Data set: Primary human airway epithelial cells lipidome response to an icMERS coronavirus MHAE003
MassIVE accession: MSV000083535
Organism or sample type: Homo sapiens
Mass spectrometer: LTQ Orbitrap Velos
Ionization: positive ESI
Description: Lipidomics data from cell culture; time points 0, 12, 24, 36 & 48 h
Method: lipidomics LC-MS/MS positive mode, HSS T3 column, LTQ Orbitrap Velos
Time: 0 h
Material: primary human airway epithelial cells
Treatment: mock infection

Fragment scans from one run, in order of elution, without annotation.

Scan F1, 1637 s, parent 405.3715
95.085   97,
97.101   63,
109.101   188,
111.117   70,
121.101   74,
123.117   180,
135.117   46,
137.096   132,
137.132   68,
139.111   100,
149.132   48,
151.148   59,
387.360   84,
405.366   999

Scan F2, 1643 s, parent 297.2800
95.113   45,
125.124   72,
151.163   46,
153.147   50,
171.187   83,
185.174   52,
213.105   106,
227.214   125,
237.209   122,
241.219   111,
251.238   83,
265.326   78,
279.283   999,
280.304   50

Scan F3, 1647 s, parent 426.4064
138.102   35,
240.301   35,
331.218   50,
352.378   36,
366.344   183,
369.361   64,
370.337   310,
384.387   57,
390.452   106,
391.411   181,
396.408   55,
407.503   100,
408.452   999,
409.399   639

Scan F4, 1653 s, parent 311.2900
109.118   75,
139.130   47,
149.144   86,
151.122   66,
165.214   85,
167.209   87,
185.204   47,
191.218   103,
226.244   61,
241.274   64,
255.279   118,
269.248   44,
275.299   334,
293.360   999

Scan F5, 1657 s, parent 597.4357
283.246   245,
284.224   285,
465.481   53,
471.308   43,
521.508   68,
523.471   51,
537.393   113,
539.563   92,
541.245   154,
565.562   42,
572.860   42,
578.545   75,
579.462   590,
580.487   999

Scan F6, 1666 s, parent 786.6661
140.107   51,
184.073   608,
407.287   39,
408.295   344,
409.302   46,
433.302   106,
475.349   36,
476.357   757,
520.419   64,
532.420   39,
562.417   999,
588.482   43,
674.542   251,
786.668   137

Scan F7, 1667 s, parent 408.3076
220.153   185,
221.169   907,
222.166   208,
248.275   110,
249.195   309,
250.202   999,
266.184   710,
334.392   102,
351.435   145,
362.345   696,
389.426   343,
390.417   553,
391.405   828,
406.342   142

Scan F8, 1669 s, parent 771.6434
505.393   116,
599.658   139,
631.622   130,
632.642   308,
639.623   203,
641.618   138,
659.725   999,
660.707   135,
673.812   187,
711.657   236,
713.713   217,
715.627   119,
753.760   817,
754.726   272

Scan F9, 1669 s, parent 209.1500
81.101   60,
95.125   88,
107.070   43,
111.125   42,
124.971   54,
127.096   33,
147.137   54,
149.096   155,
163.128   190,
167.167   38,
173.142   656,
173.994   46,
191.162   999,
192.169   99

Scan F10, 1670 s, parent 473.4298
123.063   59,
209.170   49,
244.268   120,
347.290   57,
360.383   58,
361.265   53,
413.403   171,
415.449   96,
417.272   785,
418.178   61,
437.390   100,
445.458   113,
455.335   999,
456.425   275

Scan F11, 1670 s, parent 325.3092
95.085   834,
97.101   538,
99.080   207,
107.085   244,
109.101   999,
111.080   313,
111.117   389,
121.101   393,
123.117   875,
129.091   354,
135.116   258,
137.132   406,
149.132   287,
325.307   927

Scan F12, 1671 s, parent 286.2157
165.938   12,
201.179   18,
202.190   14,
226.200   999,
227.276   29,
228.169   16,
230.184   12,
242.980   30,
244.187   299,
250.308   14,
251.317   23,
258.228   14,
268.299   148,
269.309   155

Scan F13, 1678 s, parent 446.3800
317.263   96,
320.286   71,
345.289   339,
346.353   326,
355.371   84,
373.317   113,
388.223   134,
390.435   212,
400.417   90,
416.500   134,
427.453   211,
428.422   999,
429.331   693,
430.149   390

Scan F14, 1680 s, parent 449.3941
225.135   121,
239.199   66,
294.350   421,
295.344   388,
337.330   999,
351.384   197,
389.398   72,
391.442   201,
393.310   186,
413.453   128,
417.452   122,
430.653   78,
431.463   947,
432.370   98

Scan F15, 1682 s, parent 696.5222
171.085   426,
227.192   999,
271.188   22,
303.261   21,
309.293   27,
359.235   38,
413.376   34,
563.617   19,
581.515   28,
622.467   20,
636.598   47,
638.556   22,
678.654   75,
679.566   125

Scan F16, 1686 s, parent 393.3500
131.072   80,
149.088   146,
150.086   92,
151.096   112,
167.093   84,
168.129   80,
169.150   76,
281.275   71,
301.335   181,
337.298   166,
357.442   95,
374.407   83,
375.400   999,
376.316   289

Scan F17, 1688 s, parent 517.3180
95.085   434,
100.112   352,
109.100   941,
123.117   624,
128.887   376,
137.094   449,
142.123   984,
150.837   313,
251.048   999,
256.012   344,
291.320   373,
292.699   434,
417.959   323,
435.305   982

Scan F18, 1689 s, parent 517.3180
251.142   83,
376.439   80,
377.337   82,
391.379   118,
429.413   70,
433.413   70,
435.336   123,
443.433   80,
457.490   79,
459.430   132,
461.320   284,
481.448   124,
499.459   999,
500.522   116

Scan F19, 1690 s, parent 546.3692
429.375   75,
434.433   103,
459.373   547,
473.391   66,
487.509   150,
488.534   144,
489.519   317,
490.406   183,
500.448   78,
510.676   126,
511.496   110,
527.582   360,
528.583   937,
529.461   999

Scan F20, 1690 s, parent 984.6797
199.140   192,
227.154   999,
271.190   28,
331.297   55,
337.304   25,
359.321   39,
487.445   43,
503.408   28,
531.375   33,
871.819   29,
872.810   24,
949.779   34,
966.867   62,
967.734   359

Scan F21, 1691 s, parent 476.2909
195.089   41,
321.302   15,
363.268   35,
364.294   97,
376.326   21,
377.301   15,
385.267   40,
419.315   41,
420.276   59,
441.335   265,
442.281   12,
457.477   74,
458.670   154,
459.414   999

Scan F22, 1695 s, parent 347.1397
109.101   17,
123.116   14,
165.091   19,
197.036   14,
206.153   36,
207.157   14,
263.047   16,
291.077   999,
347.140   490

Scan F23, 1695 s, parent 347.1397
123.077   43,
165.080   75,
179.173   29,
189.178   49,
193.198   29,
206.170   133,
207.230   57,
253.176   27,
263.228   40,
289.332   48,
291.103   999,
328.353   53,
329.327   322,
330.314   27

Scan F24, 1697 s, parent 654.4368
194.966   79,
196.115   999,
542.455   30,
569.428   24,
582.256   103,
583.074   25,
593.613   25,
594.559   41,
595.628   34,
596.596   49,
635.653   35,
636.656   144,
637.463   133,
645.380   39

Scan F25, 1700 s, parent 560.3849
344.300   114,
392.382   127,
419.367   999,
421.420   293,
448.431   432,
459.427   175,
461.299   107,
502.494   162,
503.441   139,
524.463   123,
525.416   121,
541.542   424,
542.484   715,
543.440   331

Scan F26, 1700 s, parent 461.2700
95.085   23,
109.101   33,
123.080   31,
135.118   19,
140.144   31,
213.129   18,
348.143   82,
349.145   125,
403.202   20,
404.206   301,
405.208   999,
443.349   35,
443.389   34,
461.266   190

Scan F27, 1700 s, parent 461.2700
403.339   100,
404.313   675,
405.277   999,
442.448   12,
443.425   67

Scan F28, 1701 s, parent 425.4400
123.117   12,
140.143   999,
141.146   649,
142.150   67,
350.361   14,
425.438   346

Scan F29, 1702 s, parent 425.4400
140.106   999,
141.119   567,
142.147   42,
325.199   10,
349.400   34,
350.398   126,
351.408   57,
365.411   14,
369.363   44,
397.371   16,
406.487   109,
407.428   107,
408.497   27

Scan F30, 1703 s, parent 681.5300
273.733   36,
355.881   54,
377.745   44,
546.992   160,
594.497   999,
621.625   42,
623.535   44,
629.198   40,
649.556   38,
651.025   38,
663.686   85,
664.781   61,
672.985   390,
673.642   80
